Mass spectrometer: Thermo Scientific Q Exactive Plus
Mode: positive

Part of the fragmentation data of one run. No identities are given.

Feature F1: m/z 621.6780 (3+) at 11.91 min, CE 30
* 133.0858	60.99
* 146.0938	7.65
* 149.0234	23.57
* 162.0312	12.23
* 177.1121	33.15
* 184.0442	30.74
* 184.5459	6.58
* 193.0496	47.95
* 199.1254	8.70
* 206.0575	100.00
* 206.5592	22.52
* 221.1387	14.38
* 237.0758	19.71
* 281.1021	9.20
* 325.1285	6.57
* 385.0919	24.71
* 429.1181	20.81
* 473.1446	11.01

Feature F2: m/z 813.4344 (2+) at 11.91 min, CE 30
* 117.0910	11.66
* 133.0858	100.00
* 149.0235	28.20
* 177.1122	44.63
* 184.0443	28.34
* 193.0495	58.01
* 206.0575	83.98
* 206.5593	21.42
* 221.1384	19.91
* 237.0759	25.98
* 281.1021	12.18
* 385.0918	44.38
* 386.0957	11.40
* 429.1180	52.25
* 430.1210	13.61
* 473.1449	22.13
* 517.1710	9.70
* 813.4427	23.40

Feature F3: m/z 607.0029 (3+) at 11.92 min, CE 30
* 133.0859	56.93
* 146.0937	5.45
* 149.0234	22.38
* 162.0312	13.23
* 177.1122	30.22
* 184.0443	33.59
* 184.5458	6.49
* 193.0496	39.53
* 199.1252	8.80
* 206.0575	100.00
* 206.5592	20.74
* 221.1386	12.52
* 237.0759	16.05
* 281.1023	8.10
* 325.1287	5.55
* 385.0921	21.94
* 429.1182	17.75
* 473.1445	10.06

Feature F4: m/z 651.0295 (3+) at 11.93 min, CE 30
* 146.0939	5.55
* 149.0235	15.93
* 162.0311	10.08
* 177.1122	26.64
* 184.0443	29.86
* 184.5460	6.35
* 193.0496	33.30
* 199.1254	6.85
* 206.0575	100.00
* 206.5593	21.78
* 221.1387	13.00
* 237.0760	14.90
* 281.1023	8.41
* 325.1288	5.60
* 385.0919	20.57
* 429.1183	16.44
* 473.1445	10.12
* 517.1706	4.67

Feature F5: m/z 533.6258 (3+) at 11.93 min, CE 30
* 133.0859	33.67
* 149.0234	6.54
* 162.0311	8.58
* 177.1122	13.87
* 184.0443	28.93
* 184.5458	6.87
* 193.0495	13.12
* 199.1248	4.04
* 206.0575	100.00
* 206.5593	23.18
* 221.1382	5.18
* 237.0762	4.23
* 325.1292	4.15
* 369.1549	4.54
* 385.0920	14.61
* 429.1189	7.13
* 473.1438	7.45
* 517.1682	4.01

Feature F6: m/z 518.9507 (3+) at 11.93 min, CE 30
* 110.0362	10.74
* 133.0859	30.44
* 149.0235	7.79
* 162.0310	9.22
* 177.1124	11.17
* 184.0443	26.03
* 184.5458	5.38
* 193.0497	16.02
* 206.0575	100.00
* 206.5592	21.35
* 237.0759	6.07
* 281.1017	4.00
* 325.1297	4.56
* 369.1554	5.74
* 385.0921	14.95
* 386.0960	6.03
* 429.1187	7.21
* 473.1439	8.32

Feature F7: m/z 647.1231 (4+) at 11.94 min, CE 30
* 184.0443	27.47
* 184.5459	5.74
* 193.0496	27.27
* 199.1255	8.76
* 206.0575	100.00
* 206.5592	25.51
* 207.0610	4.53
* 221.1385	14.95
* 237.0760	13.83
* 243.1512	5.22
* 281.1021	9.43
* 325.1288	7.21
* 369.1544	5.06
* 385.0919	19.74
* 386.0955	4.56
* 429.1183	12.29
* 473.1445	8.91
* 517.1707	4.24

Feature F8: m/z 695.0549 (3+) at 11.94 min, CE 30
* 146.0938	6.38
* 149.0235	18.85
* 162.0313	12.08
* 177.1122	29.88
* 184.0443	33.13
* 184.5459	7.07
* 193.0496	39.40
* 199.1254	9.29
* 206.0575	100.00
* 206.5593	24.50
* 221.1386	14.53
* 237.0760	18.26
* 281.1022	10.97
* 325.1284	7.42
* 385.0922	26.59
* 386.0956	6.02
* 429.1183	18.87
* 473.1446	11.14

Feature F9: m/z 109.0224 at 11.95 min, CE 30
* 69.1473	56.10
* 97.4241	100.00

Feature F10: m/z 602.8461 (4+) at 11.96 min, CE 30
* 177.1121	30.57
* 184.0443	31.88
* 193.0494	27.91
* 199.1251	9.74
* 206.0575	100.00
* 206.5591	22.86
* 207.0607	5.83
* 221.1385	14.25
* 237.0759	11.40
* 243.1516	5.69
* 274.2740	54.79
* 275.2776	23.55
* 281.1021	9.17
* 301.1548	9.39
* 325.1280	7.98
* 385.0918	17.40
* 429.1184	7.94
* 473.1449	7.68

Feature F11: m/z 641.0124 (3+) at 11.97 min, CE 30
* 133.0858	62.55
* 146.0936	8.12
* 149.0233	18.53
* 162.0311	11.46
* 177.1120	33.62
* 184.0442	32.52
* 184.5458	7.41
* 193.0495	33.69
* 199.1250	10.19
* 206.0574	100.00
* 206.5591	22.90
* 221.1384	15.38
* 237.0757	16.72
* 281.1021	10.79
* 325.1284	7.07
* 385.0915	16.75
* 429.1183	9.86
* 473.1447	9.30

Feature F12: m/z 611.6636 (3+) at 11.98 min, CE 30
* 131.0704	7.04
* 133.0858	64.84
* 146.0938	7.19
* 149.0232	19.46
* 162.0310	11.29
* 177.1120	29.37
* 184.0442	26.51
* 193.0496	31.93
* 199.1253	9.96
* 206.0575	100.00
* 206.5593	22.89
* 221.1386	12.41
* 237.0760	11.07
* 281.1020	9.20
* 325.1278	8.14
* 385.0925	14.11
* 429.1175	9.25
* 473.1438	9.64

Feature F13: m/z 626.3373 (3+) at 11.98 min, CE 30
* 133.0858	66.21
* 146.0938	7.89
* 149.0233	21.91
* 162.0310	14.92
* 177.1120	35.72
* 184.0442	35.96
* 184.5460	7.95
* 193.0495	34.50
* 199.1253	9.10
* 206.0574	100.00
* 206.5591	22.86
* 221.1385	14.90
* 237.0759	15.14
* 281.1020	10.64
* 325.1282	8.23
* 385.0916	17.46
* 429.1180	11.24
* 473.1444	7.67

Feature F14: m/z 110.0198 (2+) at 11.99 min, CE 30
* 63.0978	24.05
* 97.4216	100.00
* 97.4284	43.70
* 135.8252	21.41
* 163.4974	22.85

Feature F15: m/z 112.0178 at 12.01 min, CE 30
* 68.1472	100.00
* 72.5336	17.05
* 97.4209	39.87
* 97.4268	38.23
* 108.1659	20.42

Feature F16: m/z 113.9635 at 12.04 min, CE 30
* 51.4110	64.60
* 69.3949	73.44
* 69.3981	100.00
* 100.4679	71.09

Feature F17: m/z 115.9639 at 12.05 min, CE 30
* 54.1048	21.07
* 55.2611	21.42
* 74.4167	18.92
* 75.6652	20.48
* 80.8929	24.29
* 81.5249	19.97
* 97.4226	100.00

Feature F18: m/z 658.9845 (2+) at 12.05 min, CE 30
* 102.0674	25.46
* 110.0362	56.64
* 117.0909	14.51
* 124.0806	16.80
* 133.0858	100.00
* 146.0937	13.48
* 149.0234	28.42
* 162.0311	11.78
* 177.1120	49.02
* 184.0442	32.15
* 193.0495	41.87
* 199.1251	11.28
* 206.0574	86.52
* 206.5591	21.35
* 221.1385	16.74
* 237.0756	19.81
* 302.0784	20.61
* 385.0917	15.59

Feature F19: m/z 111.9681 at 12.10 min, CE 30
* 59.5714	26.42
* 68.1114	100.00
* 68.1154	54.39
* 76.3652	28.69
* 97.4214	66.16
* 97.4271	50.83
* 100.5219	27.32
* 104.2366	24.77
* 105.3303	30.86

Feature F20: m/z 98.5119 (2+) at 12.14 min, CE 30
* 55.9350	13.49
* 56.9428	54.30
* 57.9354	68.46
* 70.0654	9.26
* 72.9375	100.00
* 79.0544	13.16
* 81.0701	42.99
* 87.0041	93.99
* 88.0043	21.52
* 90.9475	37.96
* 96.0092	16.55
* 97.0094	17.13
* 98.5119	19.74
* 108.9582	9.17
* 113.9635	64.55
* 115.9639	13.57
* 116.9718	19.43
* 131.9742	44.41

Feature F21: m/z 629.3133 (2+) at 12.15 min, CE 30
* 87.0441	34.01
* 88.0231	13.81
* 89.0597	100.00
* 101.0596	14.89
* 102.0675	17.97
* 110.0362	45.92
* 133.0858	77.20
* 149.0233	35.01
* 177.1120	33.20
* 184.0442	26.86
* 193.0495	60.99
* 206.0574	76.46
* 206.5591	17.50
* 221.1384	17.35
* 237.0757	26.07
* 302.0786	36.18
* 385.0918	21.83
* 429.1179	31.10

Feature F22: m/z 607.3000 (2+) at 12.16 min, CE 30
* 87.0441	35.96
* 88.0231	10.91
* 89.0597	100.00
* 102.0675	18.29
* 110.0361	46.48
* 133.0858	65.82
* 149.0233	29.05
* 177.1121	30.05
* 184.0443	30.13
* 193.0494	62.40
* 206.0574	83.40
* 206.5592	19.43
* 221.1384	10.66
* 237.0758	23.45
* 302.0788	30.69
* 302.5812	10.52
* 385.0920	23.62
* 429.1183	24.76

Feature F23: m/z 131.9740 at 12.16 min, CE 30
* 70.0424	48.27
* 72.9374	31.18
* 88.0043	74.41
* 97.0093	100.00
* 98.0070	55.32
* 113.9634	30.79

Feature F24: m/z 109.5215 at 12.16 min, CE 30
* 70.6327	89.84
* 87.7247	98.93
* 99.5624	100.00

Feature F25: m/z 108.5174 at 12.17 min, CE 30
* 66.1297	78.47
* 70.0148	100.00
* 98.3621	77.83

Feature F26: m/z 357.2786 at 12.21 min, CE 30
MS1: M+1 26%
* 81.0701	100.00
* 93.0698	67.37
* 95.0855	96.73
* 105.0698	76.03
* 107.0854	91.74
* 108.0889	63.07
* 109.1011	63.13
* 119.0854	74.20
* 121.1010	63.65
* 133.1012	60.84
* 135.1167	69.50
* 145.1015	66.51
* 146.1044	65.65
* 147.1173	85.61
* 160.1201	67.43
* 161.1340	62.10
* 321.2505	54.13
* 339.2608	75.80

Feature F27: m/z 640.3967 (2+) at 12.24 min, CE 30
* 89.0597	16.72
* 133.0858	13.81
* 206.0574	10.08
* 302.0786	9.17
* 355.2630	100.00
* 356.2663	18.13
* 373.2736	43.51
* 374.2772	7.86
* 407.1661	12.15
* 409.1821	39.38
* 427.1929	28.05
* 445.2032	13.56
* 463.2139	7.10
* 835.4795	16.91
* 853.4902	19.57
* 854.4928	7.46
* 871.5010	30.10
* 872.5043	11.58

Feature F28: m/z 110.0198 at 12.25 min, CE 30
* 62.0735	83.35
* 63.0385	96.97
* 76.2200	100.00
* 97.4250	86.82
* 104.4590	91.94

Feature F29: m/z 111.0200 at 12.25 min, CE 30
* 59.3021	22.31
* 68.0713	49.34
* 68.0752	100.00
* 72.6743	22.23
* 97.4229	77.15

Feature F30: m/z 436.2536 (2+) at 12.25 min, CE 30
* 145.1006	4.24
* 147.1163	5.92
* 213.1632	5.08
* 245.1528	4.37
* 355.2629	100.00
* 356.2663	20.20
* 373.2734	5.22
* 400.2342	4.81
* 407.1661	10.21
* 409.1824	38.82
* 410.1855	10.22
* 427.1926	22.86
* 428.1958	5.53
* 445.2030	13.16
* 463.2134	19.87
* 464.2165	4.35
* 481.2248	7.96
* 504.2404	4.52

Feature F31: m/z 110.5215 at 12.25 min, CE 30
* 56.1214	93.90
* 58.3560	100.00
* 69.9477	93.41
* 71.5022	84.86
* 75.0786	85.74

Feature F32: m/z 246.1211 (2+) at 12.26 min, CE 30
* 81.0701	11.28
* 83.0858	15.22
* 93.0698	10.36
* 95.0854	20.28
* 105.0700	12.84
* 107.0857	13.70
* 119.0855	8.07
* 145.1016	8.83
* 147.1169	11.87
* 179.5586	24.21
* 186.5665	12.01
* 193.5742	18.30
* 206.5829	11.87
* 225.6085	15.56
* 234.6136	100.00
* 235.1149	32.15
* 243.6188	21.55
* 246.1214	43.21

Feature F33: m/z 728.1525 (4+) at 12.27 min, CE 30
* 206.0576	85.21
* 206.5591	19.67
* 221.1387	20.02
* 237.0760	41.02
* 243.1512	8.72
* 280.0653	10.21
* 281.1024	14.33
* 302.0789	100.00
* 302.5806	30.54
* 303.0814	7.84
* 325.1283	11.19
* 385.0922	32.23
* 398.1006	8.76
* 429.1187	18.30
* 473.1442	9.77
* 577.1351	15.61
* 621.1620	11.52
* 665.1870	8.06

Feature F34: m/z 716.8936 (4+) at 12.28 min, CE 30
* 199.1254	13.67
* 206.0576	90.82
* 206.5595	20.19
* 221.1387	27.10
* 237.0760	42.26
* 243.1515	9.97
* 280.0662	12.55
* 281.1021	19.74
* 302.0790	100.00
* 302.5806	37.62
* 303.0820	9.75
* 325.1285	12.89
* 385.0921	30.44
* 398.1004	16.02
* 429.1186	18.79
* 473.1448	9.93
* 577.1338	12.13
* 621.1598	10.70

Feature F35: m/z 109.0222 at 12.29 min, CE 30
* 52.2275	21.51
* 60.9847	17.08
* 68.2145	100.00
* 77.9942	19.06
* 91.0795	20.31
* 97.4220	41.89
* 97.4274	27.69
* 100.2734	18.26

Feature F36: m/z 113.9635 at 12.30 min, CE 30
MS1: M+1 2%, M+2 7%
* 51.5883	96.24
* 65.4204	94.97
* 70.2686	100.00
* 70.7568	95.07

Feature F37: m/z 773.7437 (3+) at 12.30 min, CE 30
* 177.1121	36.30
* 184.0441	20.98
* 193.0495	100.00
* 194.0530	10.40
* 206.0574	68.95
* 206.5588	14.27
* 221.1384	20.62
* 237.0759	44.90
* 280.0655	10.35
* 281.1017	15.19
* 302.0787	93.75
* 302.5803	36.43
* 385.0917	33.20
* 429.1183	22.84
* 577.1343	21.74
* 621.1603	29.25
* 665.1863	9.75
* 762.3966	9.88

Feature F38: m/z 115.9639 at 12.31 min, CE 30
* 52.1331	17.83
* 69.2319	18.58
* 88.2757	20.65
* 92.4177	20.41
* 93.4552	19.47
* 97.4264	100.00
* 105.9319	25.27

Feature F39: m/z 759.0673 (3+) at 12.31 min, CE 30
* 177.1121	35.45
* 184.0441	23.32
* 193.0495	100.00
* 194.0526	10.82
* 199.1245	8.78
* 206.0574	63.43
* 206.5591	15.99
* 221.1381	16.22
* 237.0758	41.14
* 280.0657	11.25
* 281.1017	14.73
* 302.0785	97.56
* 302.5804	31.62
* 385.0915	32.10
* 398.0994	9.28
* 429.1180	20.04
* 577.1347	19.27
* 621.1608	20.79

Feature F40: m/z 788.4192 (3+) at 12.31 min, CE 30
* 177.1120	37.18
* 184.0442	29.25
* 193.0495	100.00
* 194.0527	13.27
* 206.0575	71.68
* 206.5592	14.06
* 221.1386	16.94
* 237.0759	48.54
* 280.0654	13.66
* 281.1019	19.12
* 302.0787	85.25
* 302.5801	30.64
* 325.1284	10.93
* 385.0918	33.84
* 386.0950	9.67
* 429.1172	18.25
* 577.1340	19.56
* 621.1605	20.02

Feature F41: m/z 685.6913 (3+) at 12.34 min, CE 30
* 149.0234	34.38
* 177.1122	26.03
* 184.0442	22.83
* 193.0495	64.26
* 194.0530	7.39
* 206.0574	60.45
* 206.5592	13.57
* 221.1383	9.69
* 237.0759	25.20
* 280.0655	14.01
* 281.1020	9.59
* 302.0787	100.00
* 302.5804	34.57
* 385.0916	22.61
* 398.0996	8.66
* 429.1180	11.85
* 577.1349	12.41
* 621.1606	8.31

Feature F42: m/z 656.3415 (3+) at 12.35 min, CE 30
* 149.0234	26.73
* 162.0310	8.29
* 177.1120	22.67
* 184.0441	19.03
* 193.0495	50.78
* 206.0574	52.20
* 206.5591	13.34
* 221.1386	10.77
* 237.0756	17.81
* 280.0652	12.84
* 281.1018	10.14
* 302.0786	100.00
* 302.5802	35.86
* 303.0816	7.78
* 385.0915	18.57
* 429.1176	9.50
* 577.1345	8.87
* 621.1591	7.06

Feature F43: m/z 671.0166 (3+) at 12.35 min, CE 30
* 149.0234	34.94
* 162.0311	9.48
* 177.1121	31.81
* 184.0442	25.76
* 193.0495	62.30
* 199.1249	9.44
* 206.0574	68.31
* 206.5593	15.32
* 221.1385	15.08
* 237.0757	21.40
* 280.0651	12.30
* 281.1016	11.88
* 302.0786	100.00
* 302.5801	37.40
* 385.0920	23.14
* 398.0994	11.33
* 429.1171	10.08
* 577.1347	11.96

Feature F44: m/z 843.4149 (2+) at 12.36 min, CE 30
* 133.0859	74.12
* 149.0235	82.03
* 177.1122	32.98
* 184.0443	17.86
* 193.0497	100.00
* 206.0576	39.87
* 237.0760	41.70
* 302.0789	65.14
* 302.5803	20.40
* 385.0922	28.83
* 429.1182	18.20
* 577.1348	33.81
* 621.1608	49.95
* 622.1656	14.15
* 665.1874	14.70
* 825.8990	13.37
* 826.3978	13.10
* 843.4164	24.79

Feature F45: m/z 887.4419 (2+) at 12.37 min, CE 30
* 133.0858	84.91
* 149.0233	78.71
* 177.1120	35.28
* 184.0438	16.85
* 193.0495	100.00
* 206.0574	53.47
* 221.1385	14.00
* 237.0756	38.96
* 280.0649	14.10
* 281.1016	13.94
* 302.0787	88.09
* 302.5801	29.44
* 385.0916	26.46
* 429.1174	18.40
* 577.1339	29.59
* 621.1612	32.89
* 879.4356	14.71
* 887.4404	28.74

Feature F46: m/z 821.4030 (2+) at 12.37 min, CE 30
* 133.0858	72.07
* 149.0234	79.64
* 177.1120	30.93
* 184.0442	19.12
* 193.0495	100.00
* 206.0574	43.92
* 237.0757	37.23
* 280.0654	11.99
* 281.1022	12.55
* 302.0786	80.62
* 302.5802	23.06
* 385.0917	28.39
* 429.1182	16.41
* 577.1340	26.51
* 621.1604	41.82
* 622.1628	11.04
* 665.1875	12.51
* 821.4028	16.08

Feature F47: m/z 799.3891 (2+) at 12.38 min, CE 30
* 110.0362	35.72
* 133.0858	88.67
* 149.0234	70.41
* 177.1121	33.84
* 184.0442	20.87
* 193.0495	97.71
* 206.0574	52.78
* 237.0759	37.43
* 280.0652	12.87
* 281.1019	16.65
* 302.0786	100.00
* 302.5804	26.49
* 385.0919	27.22
* 429.1180	16.94
* 577.1337	26.20
* 621.1605	36.11
* 665.1860	12.78
* 799.3902	13.21

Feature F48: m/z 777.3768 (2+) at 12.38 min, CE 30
* 110.0362	30.42
* 133.0858	75.20
* 149.0234	64.01
* 177.1120	28.93
* 184.0443	17.52
* 193.0495	91.02
* 206.0574	49.73
* 221.1387	10.75
* 237.0758	36.77
* 280.0654	12.54
* 281.1015	13.27
* 302.0786	100.00
* 302.5803	30.59
* 385.0918	27.12
* 429.1182	15.52
* 577.1340	27.05
* 621.1602	34.52
* 665.1857	12.01

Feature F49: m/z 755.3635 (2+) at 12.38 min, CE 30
* 110.0362	32.91
* 133.0858	88.87
* 149.0234	63.82
* 177.1122	31.98
* 184.0443	17.32
* 193.0496	98.58
* 206.0575	56.40
* 221.1385	12.78
* 237.0759	41.80
* 281.1020	14.10
* 302.0787	100.00
* 302.5806	25.15
* 385.0919	31.93
* 429.1179	18.10
* 577.1341	28.88
* 621.1606	41.92
* 665.1855	12.67
* 737.8456	16.25

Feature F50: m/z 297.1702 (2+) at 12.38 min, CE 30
* 124.0756	13.67
* 125.0836	18.15
* 126.0913	44.02
* 131.0729	26.46
* 154.0757	40.50
* 154.5773	7.95
* 164.0706	8.41
* 166.0863	100.00
* 167.0899	7.67
* 172.0862	9.28
* 180.1018	78.47
* 181.1053	6.93
* 234.6285	39.06
* 235.1301	9.53
* 291.1708	4.59
* 303.1703	13.79
* 343.1653	11.46
* 344.1725	11.44

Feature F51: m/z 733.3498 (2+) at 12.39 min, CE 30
* 110.0363	31.69
* 133.0859	64.94
* 149.0234	55.27
* 177.1122	24.01
* 184.0442	21.04
* 193.0496	83.01
* 206.0576	53.17
* 206.5594	11.23
* 237.0760	31.13
* 280.0654	12.34
* 281.1019	11.77
* 302.0788	100.00
* 302.5805	25.88
* 385.0917	24.60
* 429.1184	13.65
* 577.1344	20.24
* 621.1606	24.37
* 715.8322	9.88

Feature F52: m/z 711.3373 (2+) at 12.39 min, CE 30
* 110.0362	34.64
* 133.0858	68.75
* 149.0234	54.25
* 177.1121	28.12
* 184.0442	19.65
* 193.0495	91.36
* 206.0575	52.10
* 206.5592	12.03
* 237.0758	37.01
* 280.0655	12.38
* 302.0786	100.00
* 302.5802	25.49
* 385.0918	31.08
* 429.1179	18.47
* 577.1341	19.84
* 621.1599	26.88
* 693.8192	17.02
* 694.3196	11.36

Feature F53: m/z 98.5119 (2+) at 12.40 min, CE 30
* 55.9349	10.55
* 56.9429	62.26
* 57.9355	73.49
* 69.6517	12.89
* 72.9376	100.00
* 79.0545	17.42
* 81.0702	52.54
* 87.0040	87.11
* 88.0045	15.78
* 90.9477	26.98
* 96.0093	28.34
* 97.0097	12.06
* 98.5120	20.13
* 113.9637	90.67
* 115.9635	9.94
* 116.9717	28.34
* 131.9743	43.82
* 133.9536	12.32

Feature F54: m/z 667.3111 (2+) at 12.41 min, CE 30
* 110.0362	24.19
* 133.0858	49.83
* 149.0234	44.85
* 177.1122	18.21
* 184.0443	15.60
* 193.0496	74.90
* 206.0575	43.85
* 206.5591	8.29
* 237.0758	27.17
* 280.0656	12.92
* 281.1019	9.16
* 302.0787	100.00
* 302.5803	26.66
* 385.0918	23.55
* 429.1181	13.31
* 561.7410	8.47
* 577.1338	15.27
* 621.1595	12.72

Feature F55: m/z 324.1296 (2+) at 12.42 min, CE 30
* 60.0451	2.42
* 120.0806	2.92
* 124.0756	12.66
* 125.0834	2.96
* 138.0913	2.87
* 166.0863	7.75
* 180.1017	100.00
* 181.1052	9.53
* 291.0785	3.64
* 303.0786	6.63
* 303.1701	27.54
* 304.1738	4.89
* 319.1105	11.88
* 345.0893	18.44
* 346.0931	2.82
* 363.0999	37.21
* 364.1026	6.85
* 386.1157	8.19

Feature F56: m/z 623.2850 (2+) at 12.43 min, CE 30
* 87.0441	11.33
* 89.0597	47.56
* 110.0362	15.49
* 133.0858	33.74
* 149.0234	37.74
* 177.1120	9.75
* 184.0442	9.68
* 193.0495	45.53
* 206.0575	28.30
* 237.0756	13.77
* 280.0656	11.08
* 302.0786	100.00
* 302.5804	27.34
* 385.0915	12.25
* 495.7018	9.25
* 517.7151	10.95
* 577.1343	10.19
* 579.1392	11.12

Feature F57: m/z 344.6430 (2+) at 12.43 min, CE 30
* 97.4222	2.49
* 124.0756	10.22
* 166.0861	8.64
* 180.1017	100.00
* 181.1050	7.50
* 291.0785	3.39
* 303.0792	7.26
* 303.1701	51.66
* 304.1736	7.84
* 317.0945	3.28
* 319.1104	12.72
* 324.1295	5.95
* 325.1304	6.10
* 362.1043	2.29
* 363.1000	55.71
* 364.1034	9.31
* 386.1157	10.73
* 387.1181	2.42

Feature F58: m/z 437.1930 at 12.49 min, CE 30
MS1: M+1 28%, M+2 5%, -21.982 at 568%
* 303.1208	0.85
* 437.1934	100.00

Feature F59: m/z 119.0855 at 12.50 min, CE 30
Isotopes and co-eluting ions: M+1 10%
* 50.3760	100.00

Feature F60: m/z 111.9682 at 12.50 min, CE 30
* 53.1126	82.13
* 55.4772	78.32
* 57.3870	76.61
* 59.2169	77.39
* 77.8337	100.00
* 89.0536	78.42
* 104.5847	81.15
* 109.9334	98.29
